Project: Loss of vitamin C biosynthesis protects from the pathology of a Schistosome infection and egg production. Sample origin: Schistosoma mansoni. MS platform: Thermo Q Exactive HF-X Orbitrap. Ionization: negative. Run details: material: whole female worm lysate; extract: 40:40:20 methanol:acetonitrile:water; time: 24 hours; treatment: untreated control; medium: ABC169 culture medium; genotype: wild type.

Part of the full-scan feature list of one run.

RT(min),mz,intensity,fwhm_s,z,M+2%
8.66,165.006,2.4e5,13,-,-
8.66,317.110,2.3e5,11,-,-
8.66,282.071,2.2e5,6,-,-
8.66,89.040,1.4e5,26,-,-
8.67,382.100,1.7e6,10,1,-
8.67,179.061,1.3e6,7,-,-
8.67,179.064,3.9e5,10,-,-
8.67,202.120,3.8e5,16,-,-
8.67,503.161,2.8e5,11,-,-
8.67,239.092,2.4e5,9,-,-
8.67,406.902,1.6e5,9,-,-
8.67,216.970,1.2e5,10,-,-
8.67,77.853,1.1e5,14,-,-
8.69,117.019,3.0e6,9,-,-
8.69,290.099,1.2e6,9,-,-
8.69,221.060,7.5e5,18,1,-
8.69,260.125,4.7e5,15,-,-
8.69,277.033,4.1e5,15,-,-
8.69,207.044,2.4e5,16,-,-
8.69,335.079,1.8e5,7,-,-
8.69,166.062,1.3e5,18,-,-
8.71,260.089,1.9e6,14,1,-
8.71,274.105,1.7e6,8,1,-
8.71,242.078,3.9e5,14,-,-
8.71,189.052,3.4e5,19,-,-
8.71,216.051,2.9e5,15,-,-
8.71,381.085,1.8e5,11,-,-
8.71,544.225,1.7e5,17,-,-
8.71,283.067,1.2e5,7,-,-
8.71,137.044,1.1e5,18,-,-
8.73,234.081,6.9e5,9,-,-
8.73,265.083,6.0e5,9,-,-
8.73,93.035,5.3e5,17,-,-
8.73,673.202,3.9e5,14,-,-
8.73,255.237,3.4e5,16,-,-
8.73,204.071,1.7e5,9,-,-
8.73,89.009,1.3e5,35,-,-
8.73,103.040,1.3e5,8,-,-
8.75,164.980,1.6e6,11,1,-
8.75,171.006,1.6e6,18,-,-
